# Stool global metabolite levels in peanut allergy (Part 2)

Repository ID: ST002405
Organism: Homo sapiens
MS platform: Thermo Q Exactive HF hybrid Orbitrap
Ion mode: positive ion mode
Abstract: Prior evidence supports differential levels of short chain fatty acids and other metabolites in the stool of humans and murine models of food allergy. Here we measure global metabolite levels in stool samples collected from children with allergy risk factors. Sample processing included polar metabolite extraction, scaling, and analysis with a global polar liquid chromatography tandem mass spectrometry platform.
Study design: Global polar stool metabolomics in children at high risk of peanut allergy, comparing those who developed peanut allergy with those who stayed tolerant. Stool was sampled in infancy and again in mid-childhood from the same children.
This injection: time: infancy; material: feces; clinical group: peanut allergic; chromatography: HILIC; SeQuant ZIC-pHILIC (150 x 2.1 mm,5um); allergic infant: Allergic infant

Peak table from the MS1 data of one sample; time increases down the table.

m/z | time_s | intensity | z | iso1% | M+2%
107.8787 | 606 | 1.5e5 | - | - | -
203.1034 | 608 | 5.9e5 | - | - | -
147.0226 | 608 | 4.7e5 | - | - | -
264.1065 | 608 | 4.4e5 | - | - | -
128.0713 | 608 | 1.6e5 | - | - | -
319.1495 | 608 | 1.5e5 | - | - | -
256.0804 | 609 | 6.7e5 | 1 | 14 | -
104.0518 | 609 | 5.8e5 | - | - | -
410.1795 | 609 | 5.5e5 | - | - | -
264.1090 | 609 | 5.3e5 | - | - | -
206.1034 | 609 | 3.3e5 | - | - | -
230.1148 | 609 | 2.9e5 | - | - | -
348.1746 | 609 | 2.2e5 | - | - | -
278.1250 | 609 | 2.1e5 | - | - | -
260.0891 | 609 | 1.8e5 | - | - | -
143.0819 | 609 | 1.8e5 | - | - | -
226.0690 | 609 | 1.6e5 | - | - | -
291.1199 | 609 | 1.5e5 | - | - | -
199.0718 | 609 | 1.5e5 | - | - | -
247.1113 | 611 | 3.3e5 | - | - | -
158.0816 | 611 | 2.6e5 | - | - | -
220.1190 | 611 | 2.1e5 | - | - | -
130.0867 | 611 | 1.7e5 | - | - | -
392.1654 | 611 | 1.6e5 | - | - | -
273.1073 | 611 | 1.6e5 | - | - | -
194.1030 | 611 | 1.5e5 | - | - | -
190.0826 | 611 | 1.5e5 | - | - | -
233.1125 | 612 | 6.8e5 | 1 | 13 | 10
459.2068 | 612 | 6.3e5 | 1 | 19 | -
275.1337 | 612 | 4.7e5 | - | - | -
292.1041 | 612 | 2.2e5 | - | - | -
261.1097 | 612 | 2.2e5 | - | - | -
166.0868 | 612 | 2.1e5 | - | - | -
405.1597 | 612 | 1.8e5 | - | - | -
311.1334 | 612 | 1.7e5 | - | - | -
177.0955 | 612 | 1.7e5 | - | - | -
231.0968 | 614 | 6.9e5 | - | - | -
275.1363 | 614 | 4.6e5 | 1 | 14 | -
199.1080 | 614 | 1.9e5 | - | - | -
239.1491 | 614 | 1.8e5 | - | - | -
105.0682 | 614 | 1.6e5 | - | - | -
273.1097 | 614 | 1.4e5 | - | - | -
459.2111 | 615 | 6.6e5 | 1 | 18 | -
72.0816 | 615 | 6.0e5 | - | - | -
369.1488 | 615 | 4.7e5 | - | - | -
112.0399 | 615 | 3.7e5 | - | - | -
192.1231 | 615 | 3.0e5 | - | - | -
261.1070 | 615 | 2.8e5 | - | - | -
405.1642 | 615 | 2.0e5 | - | - | -
302.0888 | 615 | 2.0e5 | - | - | -
147.0228 | 615 | 1.5e5 | - | - | -
254.0681 | 615 | 1.5e5 | - | - | -
357.1469 | 616 | 7.6e5 | 1 | 18 | 14
130.1596 | 616 | 6.1e5 | - | - | -
233.1138 | 616 | 5.9e5 | 1 | 15 | 12
373.1702 | 616 | 5.1e5 | 1 | 20 | -
130.0505 | 616 | 4.1e5 | - | - | -
378.1255 | 616 | 3.7e5 | 1 | 26 | -
258.0962 | 616 | 3.5e5 | 1 | 21 | -
135.0558 | 616 | 3.2e5 | - | - | -
274.0910 | 616 | 2.9e5 | - | - | -
277.1018 | 616 | 2.1e5 | - | - | -
198.0974 | 616 | 1.9e5 | - | - | -
218.0670 | 616 | 1.6e5 | - | - | -
373.1736 | 618 | 5.7e5 | 1 | 18 | -
300.1304 | 618 | 3.6e5 | 1 | 10 | -
300.1276 | 618 | 3.3e5 | 1 | 11 | -
384.1484 | 618 | 3.0e5 | - | - | -
315.1568 | 618 | 2.8e5 | - | - | -
239.1515 | 618 | 2.4e5 | - | - | -
315.1533 | 618 | 2.3e5 | - | - | -
204.1415 | 618 | 2.1e5 | - | - | -
292.1013 | 618 | 2.1e5 | - | - | -
274.0935 | 619 | 2.3e5 | - | - | -
625.2620 | 619 | 2.0e5 | - | - | -
199.1086 | 619 | 1.9e5 | - | - | -
277.1046 | 619 | 1.9e5 | - | - | -
302.0855 | 619 | 1.8e5 | - | - | -
243.1466 | 619 | 1.5e5 | - | - | -
258.0986 | 621 | 4.2e5 | - | - | -
318.1282 | 621 | 3.3e5 | - | - | -
171.1134 | 621 | 3.0e5 | - | - | -
229.1177 | 621 | 2.9e5 | - | - | -
369.1525 | 621 | 2.8e5 | - | - | -
384.1522 | 621 | 2.5e5 | - | - | -
244.0942 | 621 | 2.3e5 | - | - | -
205.0820 | 621 | 2.2e5 | - | - | -
625.2561 | 621 | 2.2e5 | - | - | -
312.1684 | 621 | 1.9e5 | - | - | -
258.1436 | 621 | 1.8e5 | - | - | -
244.0918 | 621 | 1.6e5 | - | - | -
102.0556 | 621 | 1.5e5 | - | - | -
378.1292 | 622 | 3.8e5 | 1 | 22 | -
229.1194 | 622 | 3.4e5 | - | - | -
204.0986 | 622 | 3.1e5 | - | - | -
312.1649 | 622 | 2.0e5 | - | - | -
243.1448 | 622 | 1.6e5 | - | - | -
269.1127 | 622 | 1.6e5 | - | - | -
231.1353 | 622 | 1.6e5 | - | - | -
114.0556 | 623 | 2.4e5 | - | - | -
